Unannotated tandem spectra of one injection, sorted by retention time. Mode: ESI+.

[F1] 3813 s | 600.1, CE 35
peaks <- data.frame(mz = c(184.0, 192.3, 195.1, 201.9, 219.1, 273.5, 293.3, 298.3, 329.0, 338.0, 339.3, 351.6, 352.2, 355.2, 370.2, 395.5, 396.2, 411.3, 413.8, 414.5, 432.0, 464.0, 495.9, 526.4, 537.3, 554.1, 556.5, 562.0, 581.7, 582.5, 591.0),
  intensity = c(45, 2, 10, 4, 1, 2, 4, 2, 1, 3, 2, 5, 100, 1, 1, 2, 2, 2, 4, 1, 47, 2, 3, 2, 4, 3, 4, 1, 3, 2, 2))

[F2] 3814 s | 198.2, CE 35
peaks <- data.frame(mz = c(66.9, 68.8, 71.0, 71.9, 78.8, 80.9, 82.8, 83.9, 84.8, 85.9, 92.9, 95.0, 96.8, 97.9, 99.0, 100.0, 106.9, 109.0, 110.0, 111.0, 113.9, 120.9, 122.9, 124.0, 125.0, 128.0, 135.0, 138.0, 139.0, 142.1, 152.0, 156.1, 163.1, 170.1, 180.0, 181.1),
  intensity = c(17, 47, 16, 16, 19, 57, 93, 5, 8, 19, 43, 62, 100, 5, 6, 34, 66, 14, 8, 46, 37, 69, 6, 10, 29, 27, 13, 8, 8, 11, 32, 11, 15, 12, 44, 14))

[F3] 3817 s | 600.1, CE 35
peaks <- data.frame(mz = c(176.2, 179.0, 184.0, 195.1, 227.3, 230.9, 235.1, 261.3, 267.6, 277.1, 338.3, 352.1, 370.3, 394.0, 396.2, 414.0, 425.3, 432.0, 437.3, 439.2, 451.5, 455.4, 465.0, 511.4, 512.3, 535.6, 538.2, 539.3, 541.4, 554.1, 559.5, 564.0, 578.5, 581.8, 582.5, 591.7),
  intensity = c(5, 1, 49, 17, 2, 1, 8, 2, 2, 2, 2, 100, 4, 2, 2, 16, 2, 60, 2, 1, 2, 3, 3, 2, 3, 2, 2, 3, 1, 8, 2, 2, 2, 6, 9, 7))

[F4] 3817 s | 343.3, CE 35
peaks <- data.frame(mz = c(307.2, 325.2),
  intensity = c(4, 100))

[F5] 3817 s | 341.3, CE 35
peaks <- data.frame(mz = c(107.0, 109.0, 121.0, 122.7, 135.0, 142.9, 147.0, 149.1, 157.1, 161.0, 163.1, 173.0, 177.1, 181.1, 189.1, 197.1, 209.1, 217.1, 227.2, 231.1, 241.2, 245.0, 247.2, 283.1, 295.1, 299.1, 305.4, 313.2, 323.2, 341.2),
  intensity = c(2, 3, 3, 1, 5, 1, 2, 2, 1, 2, 2, 1, 1, 1, 1, 1, 1, 1, 1, 1, 1, 1, 4, 1, 6, 2, 4, 1, 100, 1))

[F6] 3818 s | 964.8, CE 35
peaks <- data.frame(mz = c(409.2, 497.0, 793.7, 860.9),
  intensity = c(36, 24, 33, 100))

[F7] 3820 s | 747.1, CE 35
peaks <- data.frame(mz = c(224.9, 230.1, 287.1, 288.2, 289.2, 298.1, 335.4, 344.4, 357.1, 363.1, 414.3, 449.5, 518.4, 527.7, 530.9, 540.3, 547.2, 560.7, 567.2, 584.6, 585.6, 610.3, 616.6, 619.8, 632.4, 648.5, 649.7, 651.1, 665.1, 687.0, 689.3, 692.0, 703.3, 710.5, 715.6, 728.6),
  intensity = c(39, 13, 39, 42, 37, 23, 13, 9, 58, 17, 16, 19, 9, 9, 9, 11, 12, 20, 10, 100, 15, 15, 9, 14, 21, 9, 12, 12, 11, 8, 25, 10, 15, 12, 29, 14))

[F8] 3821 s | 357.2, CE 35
peaks <- data.frame(mz = c(121.0, 123.0, 214.0, 223.2, 225.1, 227.0, 245.2, 255.2, 263.3, 269.1, 271.4, 283.2, 297.1, 303.3, 315.8, 321.2, 334.1, 339.2, 340.0),
  intensity = c(1, 2, 1, 1, 4, 3, 2, 1, 3, 1, 1, 2, 3, 2, 3, 8, 1, 100, 1))

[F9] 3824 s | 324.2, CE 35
peaks <- data.frame(mz = c(212.1, 268.1, 306.1),
  intensity = c(3, 100, 1))

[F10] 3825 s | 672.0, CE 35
peaks <- data.frame(mz = c(249.4, 269.1, 295.3, 307.1, 309.0, 317.4, 320.2, 321.2, 323.5, 326.9, 359.2, 377.5, 387.2, 411.3, 435.1, 437.3, 447.2, 452.6, 461.1, 473.1, 509.6, 510.6, 551.1, 553.7, 567.2, 571.2, 583.2, 587.8, 607.5, 627.1, 628.2, 630.6, 636.7, 653.0, 654.3, 657.0),
  intensity = c(19, 25, 26, 35, 19, 8, 9, 36, 56, 11, 8, 29, 12, 12, 20, 44, 25, 24, 38, 9, 14, 24, 21, 26, 24, 10, 49, 58, 45, 84, 30, 66, 13, 100, 78, 47))

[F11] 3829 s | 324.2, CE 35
peaks <- data.frame(mz = c(212.1, 268.1, 306.2),
  intensity = c(3, 100, 1))

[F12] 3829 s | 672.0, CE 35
peaks <- data.frame(mz = c(206.0, 221.1, 267.1, 317.4, 321.9, 335.2, 357.1, 363.3, 404.2, 405.3, 419.1, 427.5, 436.2, 437.2, 451.7, 475.4, 509.2, 511.3, 524.3, 533.6, 539.1, 541.2, 543.1, 545.3, 554.1, 589.8, 597.3, 598.1, 615.5, 624.9, 630.7, 634.1, 636.3, 653.3, 654.5, 664.9),
  intensity = c(17, 32, 36, 21, 70, 26, 40, 22, 12, 13, 62, 14, 10, 28, 45, 18, 65, 67, 13, 60, 26, 33, 15, 18, 41, 60, 23, 26, 40, 42, 37, 12, 22, 100, 67, 62))

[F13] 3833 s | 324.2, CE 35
peaks <- data.frame(mz = c(212.0, 268.1, 306.0),
  intensity = c(3, 100, 2))

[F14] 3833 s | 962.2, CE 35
peaks <- data.frame(mz = c(754.2, 909.4, 917.3, 943.4),
  intensity = c(23, 100, 25, 56))

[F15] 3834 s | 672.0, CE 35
peaks <- data.frame(mz = c(210.1, 267.0, 271.1, 313.2, 316.3, 333.6, 377.4, 383.2, 395.5, 405.1, 413.3, 415.6, 418.5, 425.4, 439.2, 458.4, 465.4, 473.2, 509.4, 510.5, 542.4, 543.4, 554.5, 555.1, 579.5, 583.7, 597.1, 608.4, 614.6, 620.2, 627.4, 635.7, 641.2, 653.6, 654.5, 655.5),
  intensity = c(25, 41, 59, 30, 15, 79, 20, 43, 16, 16, 23, 20, 36, 12, 12, 22, 95, 23, 79, 21, 18, 32, 16, 37, 47, 13, 11, 18, 58, 58, 63, 56, 13, 100, 75, 17))

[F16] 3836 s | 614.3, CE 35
peaks <- data.frame(mz = c(194.2, 200.0, 207.1, 283.3, 289.3, 306.6, 307.2, 314.9, 351.3, 366.2, 366.9, 379.1, 381.3, 420.1, 434.3, 435.8, 441.1, 454.4, 455.3, 461.8, 486.1, 492.5, 514.3, 522.7, 536.7, 552.5, 567.9, 569.3, 570.2, 578.0, 579.7, 582.3, 588.5, 596.1, 597.9, 600.7),
  intensity = c(23, 10, 19, 8, 71, 16, 6, 22, 19, 22, 11, 43, 7, 16, 10, 8, 39, 17, 18, 13, 21, 25, 10, 13, 23, 40, 20, 37, 9, 23, 11, 12, 16, 100, 23, 20))

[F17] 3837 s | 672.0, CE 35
peaks <- data.frame(mz = c(280.3, 295.4, 332.4, 339.3, 354.3, 360.3, 371.3, 388.9, 391.1, 434.3, 437.4, 440.3, 457.4, 460.8, 465.6, 467.4, 482.1, 509.3, 511.3, 523.3, 541.4, 571.6, 573.0, 611.5, 613.9, 620.6, 624.2, 627.2, 628.7, 635.4, 636.2, 647.4, 653.5, 654.3, 655.6, 662.9),
  intensity = c(37, 16, 30, 23, 10, 8, 9, 14, 24, 7, 8, 11, 31, 27, 7, 7, 20, 17, 16, 16, 41, 14, 31, 17, 16, 42, 10, 29, 15, 31, 10, 14, 72, 100, 12, 12))

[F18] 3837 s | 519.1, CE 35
peaks <- data.frame(mz = c(262.0, 271.0, 271.8, 299.4, 326.1, 331.1, 385.3, 433.0, 441.1, 448.7, 473.4, 475.1, 482.5, 489.4, 500.3, 501.4),
  intensity = c(1, 100, 1, 1, 2, 1, 2, 4, 1, 2, 1, 2, 1, 1, 2, 4))

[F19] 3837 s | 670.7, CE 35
peaks <- data.frame(mz = c(239.9, 279.7, 308.1, 314.3, 355.4, 369.9, 375.1, 421.6, 437.3, 482.4, 508.3, 523.1, 523.7, 529.2, 538.1, 551.7, 576.0, 597.2, 610.0, 616.6, 622.4, 624.8, 628.9, 632.2, 634.4, 635.4, 637.1, 637.9, 641.4, 643.1, 652.2, 653.3),
  intensity = c(23, 50, 35, 14, 7, 65, 8, 8, 36, 27, 47, 67, 43, 25, 11, 19, 74, 26, 12, 14, 11, 38, 7, 31, 41, 27, 57, 60, 16, 10, 70, 100))

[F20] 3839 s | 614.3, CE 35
peaks <- data.frame(mz = c(209.3, 219.1, 223.2, 265.4, 293.3, 298.2, 305.1, 311.4, 320.3, 322.9, 333.2, 337.1, 358.2, 367.4, 386.3, 395.3, 400.2, 411.3, 424.2, 434.2, 451.3, 452.4, 495.4, 512.5, 517.9, 527.4, 541.4, 551.4, 552.5, 554.1, 570.5, 578.3, 579.2, 586.3, 595.5, 596.2),
  intensity = c(11, 24, 26, 18, 12, 9, 31, 14, 14, 8, 31, 11, 21, 9, 9, 13, 8, 39, 10, 10, 19, 14, 15, 7, 41, 23, 38, 15, 38, 23, 10, 35, 10, 8, 49, 100))

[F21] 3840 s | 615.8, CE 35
peaks <- data.frame(mz = c(265.0, 269.2, 271.3, 281.2, 295.3, 353.4, 356.8, 367.2, 371.2, 381.2, 407.2, 426.1, 441.5, 453.2, 485.3, 498.4, 500.4, 511.1, 519.2, 526.2, 527.6, 528.5, 552.4, 560.7, 561.4, 572.8, 575.0, 578.3, 580.1, 581.3, 582.5, 597.2, 598.2, 601.5, 606.9, 615.7),
  intensity = c(12, 10, 11, 13, 11, 11, 12, 16, 11, 14, 10, 12, 14, 11, 15, 12, 11, 14, 12, 22, 14, 10, 32, 16, 11, 10, 15, 10, 9, 13, 10, 100, 86, 16, 21, 15))

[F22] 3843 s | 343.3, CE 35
peaks <- data.frame(mz = c(247.3, 297.1, 307.3, 325.2),
  intensity = c(1, 2, 3, 100))

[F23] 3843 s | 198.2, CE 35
peaks <- data.frame(mz = c(66.9, 69.0, 70.9, 71.9, 78.9, 80.9, 82.9, 84.9, 85.8, 88.0, 90.9, 93.0, 94.9, 96.0, 97.0, 100.0, 106.9, 108.8, 109.9, 111.0, 114.0, 121.0, 123.1, 124.2, 124.9, 127.8, 135.0, 138.1, 139.2, 142.0, 151.9, 156.1, 163.1, 169.9, 179.9, 181.0),
  intensity = c(10, 35, 9, 19, 16, 47, 86, 10, 19, 4, 6, 48, 47, 5, 100, 20, 56, 12, 4, 40, 18, 42, 6, 13, 19, 16, 13, 6, 6, 10, 25, 11, 12, 6, 24, 14))

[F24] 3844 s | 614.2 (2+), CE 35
peaks <- data.frame(mz = c(222.1, 304.1, 307.6, 309.9, 320.3, 328.5, 365.2, 369.3, 370.1, 371.5, 390.9, 392.1, 402.6, 411.3, 412.3, 421.1, 431.7, 452.9, 462.8, 482.2, 484.4, 488.0, 494.4, 495.6, 500.5, 524.0, 539.2, 549.3, 550.0, 553.2, 555.4, 573.5, 596.2, 597.5, 611.2, 811.3),
  intensity = c(13, 14, 31, 16, 13, 19, 15, 26, 35, 19, 11, 14, 10, 49, 16, 29, 18, 26, 9, 11, 33, 15, 16, 32, 9, 36, 43, 11, 22, 11, 22, 13, 100, 23, 14, 22))

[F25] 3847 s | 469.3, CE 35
peaks <- data.frame(mz = c(145.0, 155.2, 159.1, 168.9, 210.0, 213.1, 219.3, 221.3, 237.2, 242.2, 248.0, 281.1, 293.1, 294.9, 297.0, 303.1, 347.4, 349.5, 353.3, 354.6, 355.4, 381.2, 383.3, 395.4, 404.9, 405.7, 409.2, 411.2, 419.1, 423.4, 425.6, 433.4, 437.7, 443.1, 451.3, 452.3),
  intensity = c(6, 7, 7, 4, 6, 5, 4, 4, 4, 8, 8, 7, 6, 5, 4, 11, 4, 5, 7, 14, 4, 12, 4, 14, 8, 18, 4, 7, 13, 24, 6, 19, 7, 5, 100, 6))

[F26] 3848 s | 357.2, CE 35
peaks <- data.frame(mz = c(121.0, 130.9, 149.1, 156.9, 163.2, 197.1, 201.2, 225.3, 241.1, 245.0, 265.4, 283.2, 297.1, 299.4, 311.1, 315.9, 321.2, 333.6, 337.4, 339.2, 340.0, 348.2),
  intensity = c(2, 1, 1, 1, 1, 2, 2, 1, 1, 2, 2, 2, 3, 1, 3, 3, 12, 1, 1, 100, 1, 1))

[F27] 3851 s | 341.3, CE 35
peaks <- data.frame(mz = c(106.9, 108.9, 121.0, 123.0, 135.0, 146.9, 149.1, 160.9, 165.0, 173.0, 174.9, 189.2, 203.1, 209.0, 211.1, 217.2, 231.2, 243.2, 245.1, 247.1, 281.2, 283.0, 295.1, 299.4, 305.1, 323.2),
  intensity = c(1, 2, 4, 2, 4, 3, 3, 3, 1, 2, 2, 1, 1, 1, 2, 2, 2, 1, 1, 4, 1, 1, 2, 2, 3, 100))

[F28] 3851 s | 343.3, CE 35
peaks <- data.frame(mz = c(307.2, 325.3),
  intensity = c(4, 100))

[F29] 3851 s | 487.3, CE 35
peaks <- data.frame(mz = c(204.8, 213.0, 218.1, 220.1, 224.1, 227.0, 279.0, 281.1, 286.3, 288.3, 299.0, 326.3, 332.1, 333.5, 335.1, 343.2, 351.0, 354.0, 357.2, 365.3, 372.1, 406.1, 416.0, 421.2, 424.6, 426.2, 428.4, 434.7, 442.1, 446.6, 452.1, 457.2, 460.0, 461.2, 470.3, 471.5),
  intensity = c(5, 8, 5, 5, 8, 6, 5, 8, 11, 8, 5, 9, 5, 6, 4, 8, 9, 6, 8, 7, 5, 7, 9, 4, 12, 7, 6, 4, 16, 34, 43, 7, 11, 9, 100, 6))

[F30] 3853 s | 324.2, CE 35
peaks <- data.frame(mz = c(212.0, 268.1, 306.1),
  intensity = c(3, 100, 1))

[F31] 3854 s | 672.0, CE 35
peaks <- data.frame(mz = c(192.4, 197.0, 205.1, 307.1, 365.3, 367.2, 391.9, 438.3, 455.5, 472.6, 509.8, 513.6, 539.7, 555.1, 567.2, 569.1, 573.3, 585.2, 595.3, 597.5, 599.8, 610.0, 611.3, 612.0, 615.4, 625.4, 626.4, 627.2, 628.6, 634.3, 635.5, 640.9, 642.3, 653.1, 654.4, 671.8),
  intensity = c(34, 16, 20, 16, 25, 30, 25, 14, 97, 23, 66, 52, 35, 34, 22, 19, 16, 35, 48, 11, 21, 24, 36, 46, 23, 42, 34, 66, 18, 16, 100, 30, 29, 33, 79, 28))

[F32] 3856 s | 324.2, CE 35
peaks <- data.frame(mz = c(212.1, 268.1, 306.3),
  intensity = c(3, 100, 1))

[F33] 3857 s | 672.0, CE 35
peaks <- data.frame(mz = c(212.2, 255.0, 289.0, 291.3, 321.1, 323.2, 338.2, 341.2, 380.3, 397.2, 403.1, 430.5, 433.3, 436.4, 451.3, 465.4, 491.6, 504.2, 509.5, 560.4, 581.4, 583.1, 590.1, 591.2, 606.7, 614.3, 621.1, 622.1, 624.9, 627.2, 628.3, 633.8, 634.8, 640.8, 653.4, 654.4),
  intensity = c(31, 22, 30, 21, 40, 14, 15, 15, 31, 24, 60, 19, 31, 14, 19, 30, 20, 18, 40, 22, 24, 54, 25, 38, 92, 32, 31, 21, 23, 91, 29, 38, 26, 45, 100, 57))

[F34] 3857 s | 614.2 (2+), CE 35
peaks <- data.frame(mz = c(215.2, 263.4, 289.1, 293.2, 303.4, 320.9, 327.2, 334.2, 414.3, 424.0, 428.4, 437.2, 448.9, 453.5, 457.1, 462.3, 463.8, 467.4, 483.9, 505.0, 506.9, 512.2, 523.5, 552.7, 556.2, 567.4, 569.5, 570.9, 572.9, 576.0, 579.4, 596.5, 597.3, 688.4, 826.1, 834.0),
  intensity = c(12, 16, 12, 15, 13, 30, 16, 10, 12, 9, 16, 20, 9, 31, 9, 28, 20, 19, 18, 11, 22, 14, 34, 38, 38, 18, 15, 21, 33, 9, 11, 100, 10, 14, 54, 14))

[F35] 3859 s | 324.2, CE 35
peaks <- data.frame(mz = c(212.0, 268.2),
  intensity = c(3, 100))

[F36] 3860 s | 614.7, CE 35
peaks <- data.frame(mz = c(175.2, 216.1, 339.1, 341.0, 381.1, 384.2, 385.3, 396.0, 406.9, 438.3, 439.4, 443.1, 455.4, 459.6, 460.4, 467.2, 468.4, 473.4, 480.2, 483.3, 496.6, 521.1, 554.4, 561.1, 568.2, 569.5, 573.3, 574.8, 577.2, 579.1, 584.6, 590.8, 596.5, 597.3, 606.0, 611.0),
  intensity = c(20, 10, 10, 11, 22, 11, 12, 14, 33, 18, 11, 11, 28, 14, 20, 23, 15, 9, 14, 13, 26, 23, 38, 31, 8, 12, 37, 80, 20, 16, 27, 13, 100, 64, 36, 53))

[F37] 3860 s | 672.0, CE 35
peaks <- data.frame(mz = c(253.4, 301.1, 307.2, 311.2, 385.3, 390.2, 396.3, 407.1, 409.4, 410.0, 428.9, 467.8, 473.0, 486.6, 493.4, 501.3, 509.8, 510.7, 513.5, 523.5, 532.8, 575.4, 578.7, 590.5, 597.4, 599.5, 614.6, 625.9, 627.2, 635.5, 639.5, 642.0, 644.4, 653.5, 654.3, 655.5),
  intensity = c(10, 36, 23, 21, 24, 39, 26, 12, 9, 21, 38, 39, 12, 16, 13, 12, 26, 23, 30, 20, 31, 40, 17, 68, 25, 15, 18, 17, 16, 11, 27, 12, 53, 100, 21, 14))

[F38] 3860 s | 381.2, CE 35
peaks <- data.frame(mz = c(193.1, 199.2, 208.9, 223.1, 225.1, 237.1, 245.1, 253.2, 255.1, 259.3, 263.5, 267.1, 275.4, 281.2, 285.1, 291.1, 293.3, 305.0, 307.1, 308.3, 317.3, 319.3, 320.1, 321.2, 323.2, 335.3, 339.9, 341.2, 345.2, 351.2, 353.4, 363.3, 364.3, 366.2, 367.6, 370.0),
  intensity = c(2, 2, 4, 3, 1, 2, 2, 1, 3, 1, 7, 4, 1, 3, 3, 2, 5, 3, 4, 4, 1, 2, 2, 6, 10, 8, 5, 4, 2, 2, 4, 100, 4, 2, 2, 3))

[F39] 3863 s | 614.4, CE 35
peaks <- data.frame(mz = c(184.9, 290.4, 309.2, 325.1, 326.2, 339.1, 370.0, 373.0, 379.1, 397.1, 418.8, 438.8, 451.4, 453.3, 458.4, 460.4, 466.4, 484.3, 486.5, 487.5, 499.9, 526.0, 528.9, 530.4, 554.1, 559.9, 560.9, 568.0, 569.4, 573.3, 578.1, 579.5, 583.1, 584.4, 595.9, 596.8),
  intensity = c(11, 10, 23, 6, 7, 5, 13, 6, 11, 5, 10, 6, 20, 5, 8, 5, 13, 24, 19, 22, 12, 6, 13, 5, 10, 13, 24, 9, 17, 16, 5, 34, 13, 11, 19, 100))

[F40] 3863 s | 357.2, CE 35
peaks <- data.frame(mz = c(136.9, 149.2, 161.2, 175.1, 197.0, 203.0, 209.1, 213.1, 245.2, 263.2, 269.1, 273.3, 283.2, 311.2, 315.8, 321.2, 333.6, 337.1, 339.2),
  intensity = c(1, 1, 1, 2, 2, 1, 2, 1, 2, 2, 3, 1, 1, 1, 3, 7, 1, 1, 100))

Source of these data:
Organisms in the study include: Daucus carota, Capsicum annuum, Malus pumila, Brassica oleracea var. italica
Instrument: LTQ-FT (Thermo Fisher Scientific)
Sample: organism: Fragaria x ananassa; isolate: KDRI2022_SE62_KP015; tissue: fruit
Data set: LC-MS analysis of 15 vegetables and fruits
